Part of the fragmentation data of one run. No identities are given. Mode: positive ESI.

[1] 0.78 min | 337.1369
mz | 335.218 | 334.206 | 272.168 | 249.159 | 226.156 | 185.049 | 164.902 | 136.067 | 125.070 | 116.091
height | 42 | 30 | 45 | 100 | 30 | 30 | 32 | 32 | 33 | 29

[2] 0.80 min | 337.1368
mz | 331.199 | 320.169 | 280.132 | 272.176 | 267.094 | 249.166 | 233.090 | 200.041 | 151.993 | 138.067
height | 50 | 52 | 56 | 92 | 60 | 100 | 52 | 50 | 62 | 100

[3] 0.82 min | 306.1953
mz | 288.159 | 229.117 | 219.133 | 201.123 | 176.072 | 175.072 | 147.076 | 132.102 | 129.064 | 102.055
height | 23 | 17 | 80 | 11 | 11 | 100 | 64 | 35 | 12 | 15

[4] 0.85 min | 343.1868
mz | 341.680 | 341.190 | 340.700 | 261.096 | 259.149 | 164.079 | 163.075 | 119.001 | 105.033 | 91.054
height | 9 | 11 | 9 | 7 | 9 | 19 | 100 | 7 | 72 | 8

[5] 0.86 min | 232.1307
mz | 189.123 | 188.118 | 144.080 | 143.075 | 108.081 | 95.061 | 94.066
height | 15 | 100 | 4 | 4 | 4 | 20 | 6

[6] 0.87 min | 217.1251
mz | 215.112 | 201.040 | 183.101 | 176.923 | 169.023 | 159.077 | 152.113 | 132.102 | 131.036 | 116.070
height | 74 | 90 | 90 | 77 | 87 | 71 | 74 | 87 | 100 | 71

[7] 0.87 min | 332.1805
mz | 203.087 | 150.063 | 149.060 | 106.039 | 105.032
height | 4 | 26 | 100 | 7 | 28

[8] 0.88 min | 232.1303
mz | 189.121 | 188.119 | 105.035 | 95.062 | 94.066
height | 13 | 100 | 9 | 12 | 18

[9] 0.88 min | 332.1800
mz | 258.167 | 151.066 | 150.063 | 149.059 | 143.037 | 111.084 | 105.035
height | 4 | 4 | 11 | 100 | 4 | 4 | 29

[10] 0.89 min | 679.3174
mz | 583.719 | 435.142 | 366.141 | 365.134 | 340.120 | 338.105 | 337.105 | 261.144 | 239.096 | 120.084
height | 7 | 6 | 28 | 100 | 6 | 16 | 56 | 6 | 6 | 6

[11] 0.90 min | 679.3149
mz | 676.635 | 676.562 | 671.973 | 499.136 | 461.169 | 366.139 | 365.134 | 338.104 | 337.103 | 159.062
height | 6 | 7 | 5 | 7 | 6 | 35 | 100 | 7 | 51 | 5

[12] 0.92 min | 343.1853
mz | 307.144 | 306.072 | 295.226 | 246.064 | 240.127 | 204.114 | 164.079 | 163.075 | 106.042 | 105.033
height | 14 | 8 | 10 | 9 | 8 | 9 | 26 | 100 | 11 | 57

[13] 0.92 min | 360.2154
mz | 278.109 | 261.067 | 230.074 | 204.086 | 164.077 | 163.076 | 163.011 | 152.064 | 106.037 | 105.034
height | 6 | 6 | 6 | 6 | 17 | 100 | 6 | 7 | 5 | 62

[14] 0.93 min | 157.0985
mz | 150.058 | 141.094 | 139.082 | 137.033 | 123.096 | 117.986 | 116.973 | 109.063 | 99.038 | 97.064
height | 76 | 68 | 68 | 100 | 79 | 85 | 76 | 71 | 71 | 65

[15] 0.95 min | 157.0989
mz | 155.106 | 153.024 | 147.029 | 141.957 | 139.965 | 127.077 | 127.023 | 126.976 | 120.069 | 106.986
height | 63 | 66 | 71 | 100 | 63 | 71 | 76 | 63 | 71 | 66

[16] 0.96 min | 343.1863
mz | 322.997 | 262.073 | 193.050 | 190.852 | 164.080 | 163.075 | 106.038 | 105.068 | 105.033 | 93.050
height | 10 | 8 | 8 | 8 | 23 | 100 | 9 | 8 | 56 | 8

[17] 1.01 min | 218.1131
mz | 179.000 | 174.106 | 172.088 | 146.080 | 145.073 | 133.075 | 120.049 | 118.066 | 105.033 | 97.998
height | 54 | 49 | 100 | 56 | 41 | 41 | 39 | 72 | 87 | 39

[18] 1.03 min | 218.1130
mz | 203.070 | 174.100 | 173.091 | 172.089 | 160.994 | 145.075 | 143.061 | 132.071 | 131.058 | 104.049
height | 28 | 97 | 22 | 34 | 34 | 100 | 24 | 42 | 32 | 22

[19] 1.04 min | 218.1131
mz | 180.079 | 177.060 | 174.101 | 173.088 | 160.991 | 152.059 | 145.073 | 132.071 | 116.072 | 105.031
height | 39 | 43 | 87 | 49 | 59 | 42 | 87 | 41 | 41 | 100

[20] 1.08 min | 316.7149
mz | 277.099 | 213.038 | 150.061 | 149.059 | 129.104 | 114.061 | 106.037 | 105.034
height | 5 | 4 | 5 | 100 | 5 | 4 | 7 | 21

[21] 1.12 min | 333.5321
mz | 331.205 | 327.839 | 316.128 | 315.125 | 280.129 | 203.124 | 150.063 | 149.060 | 129.103 | 105.033
height | 5 | 5 | 5 | 12 | 6 | 4 | 14 | 100 | 5 | 12

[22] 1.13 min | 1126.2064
mz | 923.019 | 922.008 | 789.989 | 677.976 | 206.099 | 205.097 | 189.076 | 188.070 | 159.098 | 146.059
height | 9 | 46 | 8 | 7 | 12 | 100 | 12 | 98 | 7 | 8

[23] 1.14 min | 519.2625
mz | 206.100 | 205.097 | 189.072 | 188.070 | 159.091 | 147.066 | 146.060 | 144.082 | 132.079 | 118.065
height | 18 | 100 | 11 | 70 | 12 | 4 | 48 | 14 | 5 | 7

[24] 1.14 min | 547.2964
mz | 337.106 | 207.105 | 206.102 | 205.097 | 189.074 | 188.071 | 146.060 | 144.081 | 119.066 | 118.064
height | 11 | 6 | 16 | 100 | 12 | 71 | 28 | 10 | 6 | 10

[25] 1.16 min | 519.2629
mz | 206.101 | 205.097 | 189.075 | 188.070 | 170.061 | 159.090 | 146.060 | 144.080 | 132.080 | 118.066
height | 21 | 100 | 6 | 56 | 5 | 5 | 39 | 8 | 5 | 12

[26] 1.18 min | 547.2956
mz | 337.102 | 206.100 | 205.097 | 189.072 | 188.071 | 159.091 | 146.059 | 144.082 | 132.082 | 118.066
height | 17 | 23 | 100 | 12 | 70 | 8 | 32 | 7 | 9 | 9

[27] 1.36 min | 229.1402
mz | 213.072 | 211.106 | 184.118 | 183.113 | 163.940 | 155.118 | 149.058 | 138.089 | 118.087 | 116.072
height | 9 | 8 | 17 | 100 | 7 | 18 | 8 | 9 | 43 | 6

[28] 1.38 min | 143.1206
mz | 126.098 | 125.096 | 118.045 | 108.089 | 107.086 | 97.102 | 91.056
height | 13 | 100 | 14 | 15 | 53 | 7 | 5

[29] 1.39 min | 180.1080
mz | 172.088 | 171.086 | 166.851 | 162.075 | 159.080 | 151.065 | 144.113 | 143.108 | 127.005 | 125.095
height | 21 | 100 | 14 | 12 | 13 | 12 | 25 | 30 | 15 | 20

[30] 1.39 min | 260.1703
mz | 258.169 | 218.065 | 199.060 | 181.052 | 180.090 | 171.086 | 162.079 | 143.108 | 132.103 | 109.044
height | 12 | 8 | 13 | 8 | 100 | 19 | 11 | 8 | 15 | 8

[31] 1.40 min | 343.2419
mz | 184.103 | 183.099 | 163.076 | 105.034
height | 11 | 100 | 26 | 8

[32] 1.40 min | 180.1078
mz | 171.086 | 165.094 | 155.035 | 144.111 | 143.107 | 141.959 | 125.098 | 123.046 | 118.053 | 91.033
height | 100 | 43 | 21 | 53 | 87 | 42 | 46 | 21 | 22 | 26

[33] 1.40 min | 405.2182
mz | 359.168 | 263.079 | 246.073 | 245.069 | 227.060 | 217.071 | 199.066 | 143.107 | 123.012 | 108.996
height | 37 | 27 | 28 | 100 | 15 | 17 | 18 | 12 | 21 | 15

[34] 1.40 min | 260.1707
mz | 258.250 | 246.055 | 243.032 | 214.025 | 181.054 | 180.091 | 171.088 | 162.079 | 143.107 | 132.102
height | 16 | 13 | 16 | 13 | 16 | 100 | 23 | 28 | 28 | 13

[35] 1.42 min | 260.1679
mz | 244.115 | 243.232 | 243.033 | 242.027 | 221.153 | 188.069 | 180.091 | 143.107 | 111.080 | 107.091
height | 26 | 30 | 38 | 65 | 30 | 26 | 100 | 56 | 25 | 29

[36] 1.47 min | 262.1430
mz | 245.093 | 242.029 | 198.113 | 188.983 | 171.083 | 167.087 | 159.093 | 132.103 | 132.077 | 130.063
height | 100 | 22 | 18 | 20 | 23 | 19 | 49 | 16 | 22 | 21

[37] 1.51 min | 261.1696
mz | 245.122 | 245.090 | 244.118 | 243.130 | 216.134 | 215.141 | 198.112 | 133.106 | 132.102 | 130.049
height | 14 | 16 | 38 | 8 | 7 | 7 | 43 | 9 | 100 | 32

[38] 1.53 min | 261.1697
mz | 246.098 | 245.090 | 244.120 | 198.112 | 159.092 | 143.106 | 133.103 | 132.102 | 130.050 | 97.064
height | 9 | 13 | 20 | 44 | 12 | 12 | 22 | 100 | 16 | 8

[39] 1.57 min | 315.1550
mz | 286.276 | 280.082 | 247.016 | 184.030 | 150.061 | 149.059 | 141.089 | 110.068 | 106.040 | 105.032
height | 6 | 7 | 6 | 6 | 19 | 100 | 6 | 7 | 13 | 34

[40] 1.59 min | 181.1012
mz | 179.059 | 165.085 | 159.963 | 155.120 | 152.069 | 123.047 | 120.021 | 116.072 | 100.040 | 97.968
height | 56 | 100 | 44 | 46 | 46 | 42 | 42 | 44 | 54 | 91

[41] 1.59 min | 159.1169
mz | 157.097 | 142.092 | 141.090 | 124.087 | 123.080 | 113.964 | 98.069 | 97.970 | 97.065 | 95.084
height | 7 | 16 | 100 | 8 | 29 | 9 | 10 | 11 | 66 | 9

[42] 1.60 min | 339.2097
mz | 337.105 | 337.018 | 299.151 | 270.100 | 189.060 | 183.095 | 182.087 | 181.083 | 136.075 | 87.956
height | 99 | 5 | 4 | 5 | 5 | 8 | 15 | 100 | 6 | 5

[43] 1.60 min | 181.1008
mz | 179.069 | 168.091 | 167.023 | 159.965 | 159.032 | 141.957 | 137.096 | 123.047 | 107.066 | 97.969
height | 100 | 64 | 72 | 69 | 62 | 82 | 56 | 77 | 62 | 95

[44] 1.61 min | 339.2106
mz | 337.104 | 321.116 | 279.231 | 256.092 | 209.133 | 187.091 | 183.100 | 182.087 | 181.082 | 153.093
height | 100 | 5 | 6 | 5 | 7 | 6 | 9 | 8 | 88 | 6

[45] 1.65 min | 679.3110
mz | 367.141 | 366.137 | 365.135 | 339.114 | 338.105 | 337.104
height | 6 | 18 | 100 | 4 | 16 | 50

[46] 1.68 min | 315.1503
mz | 199.075 | 185.067 | 178.072 | 157.082 | 150.062 | 149.059 | 126.052 | 106.037 | 105.033 | 104.964
height | 5 | 5 | 6 | 6 | 24 | 100 | 5 | 17 | 22 | 5

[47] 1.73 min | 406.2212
mz | 397.682 | 397.176 | 388.671 | 388.169 | 301.130 | 243.082 | 239.114 | 233.078 | 211.109 | 183.111
height | 48 | 99 | 73 | 75 | 87 | 30 | 62 | 32 | 66 | 100

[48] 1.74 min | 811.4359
mz | 692.135 | 488.668 | 399.984 | 310.099 | 303.153 | 183.116 | 154.066 | 143.083 | 137.054 | 110.072
height | 21 | 17 | 18 | 18 | 18 | 34 | 18 | 23 | 17 | 100

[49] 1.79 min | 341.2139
mz | 259.059 | 242.038 | 229.154 | 213.114 | 183.122 | 166.056 | 163.076 | 156.076 | 105.034 | 93.049
height | 8 | 7 | 7 | 7 | 8 | 7 | 100 | 27 | 42 | 9

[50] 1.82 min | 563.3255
mz | 423.299 | 365.147 | 347.086 | 337.104 | 335.111 | 251.161 | 250.162 | 249.157 | 221.109 | 125.070
height | 6 | 12 | 5 | 15 | 6 | 5 | 21 | 100 | 5 | 5

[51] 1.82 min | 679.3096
mz | 600.283 | 367.137 | 366.136 | 365.136 | 346.149 | 338.110 | 337.103 | 249.146 | 183.109 | 110.072
height | 13 | 12 | 32 | 100 | 11 | 12 | 54 | 12 | 16 | 17

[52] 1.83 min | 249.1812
mz | 232.076 | 227.061 | 217.009 | 205.096 | 198.074 | 195.100 | 184.119 | 143.085 | 118.064 | 78.109
height | 100 | 66 | 60 | 71 | 77 | 100 | 77 | 77 | 86 | 60

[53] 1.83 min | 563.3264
mz | 555.003 | 466.663 | 458.713 | 385.184 | 365.132 | 337.102 | 250.160 | 249.157 | 222.097 | 143.004
height | 6 | 7 | 7 | 12 | 14 | 22 | 43 | 100 | 6 | 6

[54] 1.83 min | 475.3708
mz | 455.546 | 412.180 | 412.067 | 369.144 | 310.099 | 256.146 | 250.158 | 249.157 | 231.009 | 201.122
height | 5 | 6 | 5 | 7 | 6 | 5 | 17 | 100 | 5 | 5

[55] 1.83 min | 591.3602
mz | 559.260 | 504.119 | 367.129 | 365.138 | 354.815 | 288.051 | 250.158 | 249.156 | 237.022 | 210.085
height | 9 | 9 | 7 | 28 | 7 | 9 | 26 | 100 | 9 | 9

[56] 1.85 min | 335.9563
mz | 331.925 | 331.672 | 289.088 | 280.128 | 253.098 | 252.138 | 199.072 | 171.074 | 129.102 | 110.071
height | 97 | 95 | 69 | 88 | 59 | 61 | 73 | 58 | 100 | 98

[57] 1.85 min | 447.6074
mz | 445.207 | 442.238 | 365.197 | 352.158 | 307.148 | 253.096 | 213.105 | 136.080 | 129.101 | 110.071
height | 53 | 100 | 57 | 86 | 55 | 86 | 78 | 69 | 59 | 64

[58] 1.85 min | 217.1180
mz | 204.060 | 188.070 | 155.061 | 145.083 | 144.081 | 143.072 | 142.063 | 141.094 | 128.049 | 115.054
height | 7 | 10 | 7 | 10 | 100 | 17 | 14 | 7 | 8 | 9

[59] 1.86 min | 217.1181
mz | 179.071 | 171.090 | 156.081 | 145.084 | 144.081 | 143.077 | 142.066 | 105.035 | 103.052
height | 5 | 11 | 4 | 7 | 100 | 4 | 5 | 7 | 7

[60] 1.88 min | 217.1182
mz | 173.110 | 171.092 | 145.086 | 144.080 | 143.073 | 132.083 | 130.063 | 125.059 | 117.070 | 115.052
height | 11 | 5 | 25 | 100 | 15 | 6 | 8 | 7 | 11 | 7

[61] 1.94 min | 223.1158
mz | 207.096 | 206.121 | 205.050 | 198.021 | 197.131 | 161.111 | 152.052 | 141.959 | 138.038 | 133.102
height | 62 | 63 | 45 | 45 | 67 | 40 | 40 | 100 | 40 | 43

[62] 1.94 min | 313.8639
mz | 312.193 | 263.147 | 227.179 | 216.119 | 187.107 | 150.064 | 149.060 | 129.103 | 110.067 | 105.034
height | 9 | 11 | 8 | 15 | 10 | 21 | 100 | 8 | 9 | 22

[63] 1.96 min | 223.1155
mz | 207.097 | 205.090 | 203.056 | 183.099 | 167.103 | 165.124 | 141.957 | 123.046 | 121.103 | 116.069
height | 80 | 100 | 44 | 40 | 41 | 73 | 56 | 60 | 43 | 61

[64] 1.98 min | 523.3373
mz | 515.594 | 475.718 | 435.138 | 337.102 | 303.089 | 295.055 | 291.090 | 207.062 | 194.975 | 129.101
height | 41 | 41 | 44 | 47 | 50 | 47 | 56 | 53 | 42 | 100

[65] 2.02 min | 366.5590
mz | 364.859 | 361.857 | 360.859 | 358.837 | 356.667 | 298.137 | 282.088 | 185.111 | 129.095 | 76.971
height | 39 | 39 | 100 | 42 | 35 | 48 | 41 | 34 | 34 | 37

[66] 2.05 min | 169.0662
mz | 151.039 | 142.058 | 141.054 | 126.031 | 125.061 | 111.042 | 111.008 | 110.033 | 109.028 | 93.032
height | 6 | 17 | 100 | 27 | 19 | 7 | 11 | 5 | 22 | 5

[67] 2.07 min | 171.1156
mz | 169.049 | 142.058 | 141.055 | 126.029 | 125.061 | 123.079 | 111.045 | 111.009 | 110.037 | 109.029
height | 77 | 10 | 100 | 22 | 13 | 11 | 8 | 14 | 7 | 15

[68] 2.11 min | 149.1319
mz | 141.087 | 131.107 | 130.087 | 130.046 | 123.078 | 117.092 | 113.967 | 106.039 | 105.034 | 93.057
height | 21 | 18 | 21 | 18 | 17 | 20 | 20 | 18 | 100 | 18

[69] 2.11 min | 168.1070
mz | 159.064 | 150.120 | 149.117 | 148.077 | 132.111 | 132.064 | 131.107 | 118.097 | 117.089 | 112.993
height | 6 | 30 | 100 | 6 | 9 | 14 | 22 | 10 | 19 | 6

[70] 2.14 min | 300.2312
mz | 285.109 | 273.111 | 241.088 | 152.063 | 150.123 | 137.060 | 127.077 | 122.035 | 107.048 | 94.041
height | 10 | 7 | 6 | 8 | 5 | 100 | 6 | 23 | 6 | 13

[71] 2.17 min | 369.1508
mz | 367.143 | 366.152 | 353.135 | 335.108 | 263.101 | 250.101 | 185.081 | 171.095 | 147.024 | 95.062
height | 77 | 63 | 52 | 50 | 50 | 54 | 100 | 85 | 50 | 52

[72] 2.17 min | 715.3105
mz | 712.018 | 632.571 | 370.115 | 369.115 | 366.112 | 365.133 | 263.998 | 243.131 | 185.081 | 153.055
height | 8 | 7 | 24 | 100 | 13 | 14 | 8 | 8 | 8 | 11

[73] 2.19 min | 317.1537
mz | 281.103 | 264.091 | 263.090 | 215.101 | 209.081 | 185.075 | 171.098 | 150.063 | 149.058 | 105.033
height | 16 | 10 | 25 | 9 | 9 | 12 | 39 | 25 | 100 | 23

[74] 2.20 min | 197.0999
mz | 181.085 | 179.108 | 179.072 | 152.043 | 151.039 | 149.062 | 135.081 | 125.058 | 123.043 | 108.021
height | 21 | 7 | 45 | 22 | 100 | 8 | 8 | 39 | 7 | 16

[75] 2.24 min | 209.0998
mz | 194.055 | 184.073 | 178.062 | 149.058 | 133.029 | 131.016 | 123.044 | 121.031 | 120.027 | 107.048
height | 100 | 27 | 73 | 54 | 38 | 42 | 42 | 51 | 26 | 34

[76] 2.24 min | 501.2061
mz | 499.651 | 499.152 | 498.148 | 406.111 | 351.105 | 201.004 | 186.086 | 185.081 | 153.056 | 133.046
height | 17 | 22 | 100 | 17 | 15 | 15 | 22 | 46 | 20 | 14

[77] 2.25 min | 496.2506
mz | 317.122 | 299.112 | 281.102 | 227.091 | 209.079 | 185.080 | 170.057 | 154.062 | 153.055 | 133.050
height | 17 | 13 | 25 | 29 | 21 | 100 | 10 | 15 | 21 | 16

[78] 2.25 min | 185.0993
mz | 170.059 | 169.084 | 155.069 | 154.061 | 153.054 | 139.039 | 125.059 | 123.081 | 111.048 | 110.035
height | 12 | 10 | 14 | 25 | 100 | 16 | 14 | 24 | 10 | 11

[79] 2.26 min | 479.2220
mz | 299.113 | 282.108 | 281.101 | 251.089 | 227.090 | 209.081 | 197.080 | 194.059 | 185.079 | 178.064
height | 17 | 21 | 61 | 30 | 58 | 100 | 22 | 37 | 35 | 16

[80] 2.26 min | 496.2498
mz | 347.139 | 299.108 | 281.103 | 227.088 | 210.087 | 209.080 | 185.081 | 153.055 | 133.050 | 125.060
height | 18 | 17 | 33 | 33 | 20 | 30 | 100 | 27 | 18 | 20

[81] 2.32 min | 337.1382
mz | 329.143 | 322.157 | 319.159 | 263.169 | 197.110 | 189.089 | 155.058 | 149.062 | 107.048 | 100.966
height | 80 | 100 | 83 | 80 | 80 | 90 | 80 | 83 | 90 | 87

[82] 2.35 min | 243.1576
mz | 241.140 | 211.132 | 205.123 | 198.134 | 197.129 | 169.121 | 153.094 | 132.101 | 125.099 | 99.080
height | 49 | 20 | 22 | 19 | 100 | 21 | 16 | 72 | 15 | 15

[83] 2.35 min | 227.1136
mz | 209.155 | 209.081 | 181.048 | 169.122 | 155.071 | 153.090 | 151.110 | 140.048 | 114.973 | 99.043
height | 20 | 18 | 100 | 30 | 60 | 22 | 22 | 18 | 16 | 19

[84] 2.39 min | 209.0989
mz | 207.137 | 207.098 | 167.101 | 151.070 | 149.098 | 149.059 | 135.081 | 123.079 | 121.098 | 105.033
height | 100 | 47 | 41 | 49 | 35 | 36 | 35 | 75 | 36 | 48

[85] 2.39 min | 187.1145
mz | 169.086 | 166.061 | 153.088 | 151.074 | 148.060 | 141.089 | 124.086 | 123.080 | 102.103 | 95.085
height | 27 | 10 | 14 | 35 | 10 | 14 | 13 | 100 | 10 | 39

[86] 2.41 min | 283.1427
mz | 281.136 | 266.139 | 265.142 | 249.151 | 245.121 | 211.096 | 177.055 | 158.997 | 149.061 | 136.078
height | 100 | 14 | 16 | 20 | 10 | 14 | 10 | 12 | 10 | 13

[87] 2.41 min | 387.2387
mz | 372.234 | 371.228 | 225.149 | 208.139 | 207.137 | 177.117 | 161.130 | 149.096 | 133.086 | 107.089
height | 19 | 99 | 16 | 24 | 100 | 21 | 25 | 23 | 14 | 14

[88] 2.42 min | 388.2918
mz | 372.229 | 371.227 | 327.202 | 283.177 | 260.104 | 221.139 | 178.117 | 177.111 | 134.090 | 133.085
height | 26 | 100 | 6 | 9 | 4 | 10 | 4 | 25 | 5 | 34

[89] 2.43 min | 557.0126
mz | 554.483 | 480.224 | 377.162 | 366.143 | 347.151 | 337.236 | 301.113 | 215.137 | 181.085 | 129.104
height | 39 | 44 | 66 | 36 | 100 | 39 | 53 | 54 | 38 | 34

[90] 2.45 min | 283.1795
mz | 281.137 | 266.140 | 265.179 | 265.142 | 243.227 | 231.145 | 207.107 | 207.044 | 110.986 | 97.063
height | 100 | 26 | 30 | 39 | 18 | 21 | 18 | 18 | 18 | 19

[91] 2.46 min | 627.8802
mz | 480.222 | 385.136 | 366.139 | 365.132 | 334.154 | 333.682 | 283.152 | 281.091 | 265.142 | 253.090
height | 76 | 58 | 82 | 69 | 65 | 82 | 100 | 64 | 96 | 78

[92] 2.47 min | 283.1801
mz | 281.136 | 265.140 | 260.090 | 251.126 | 251.086 | 247.138 | 227.074 | 217.123 | 171.116 | 153.127
height | 100 | 50 | 25 | 12 | 61 | 18 | 30 | 20 | 15 | 17

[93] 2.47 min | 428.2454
mz | 428.240 | 316.157 | 304.126 | 266.148 | 265.143 | 203.106 | 193.089 | 187.072 | 184.073 | 125.000
height | 10 | 10 | 9 | 19 | 100 | 9 | 20 | 10 | 54 | 13

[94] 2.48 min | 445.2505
mz | 266.147 | 265.144 | 247.132
height | 10 | 100 | 19

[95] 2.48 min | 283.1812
mz | 281.137 | 268.075 | 265.141 | 263.169 | 262.141 | 242.074 | 229.120 | 217.121 | 207.104 | 115.052
height | 100 | 22 | 52 | 17 | 14 | 13 | 17 | 14 | 13 | 17

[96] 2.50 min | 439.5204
mz | 435.483 | 435.227 | 434.977 | 430.722 | 430.469 | 253.091 | 217.083 | 203.064 | 129.101 | 106.049
height | 33 | 69 | 100 | 28 | 67 | 29 | 28 | 37 | 46 | 63

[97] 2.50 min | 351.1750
mz | 349.232 | 348.246 | 319.920 | 271.059 | 259.134 | 204.102 | 203.075 | 144.098 | 127.151 | 107.045
height | 80 | 93 | 61 | 57 | 100 | 59 | 54 | 96 | 57 | 63

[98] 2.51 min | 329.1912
mz | 233.116 | 233.078 | 215.107 | 215.073 | 201.120 | 149.059 | 144.057 | 115.053 | 107.049 | 105.034
height | 19 | 23 | 16 | 22 | 19 | 84 | 25 | 16 | 100 | 22

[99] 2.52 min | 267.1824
mz | 265.155 | 265.131 | 265.102 | 210.028 | 209.115 | 207.102 | 133.104 | 131.047 | 121.064 | 101.059
height | 76 | 78 | 98 | 68 | 100 | 83 | 78 | 61 | 66 | 68

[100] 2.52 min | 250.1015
mz | 243.783 | 243.057 | 217.141 | 193.106 | 193.061 | 189.090 | 184.056 | 173.132 | 131.083 | 107.049
height | 43 | 47 | 100 | 43 | 62 | 63 | 70 | 75 | 42 | 90

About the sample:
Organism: Homo sapiens
MS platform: maXis
Sample: material: skin swab
Dataset: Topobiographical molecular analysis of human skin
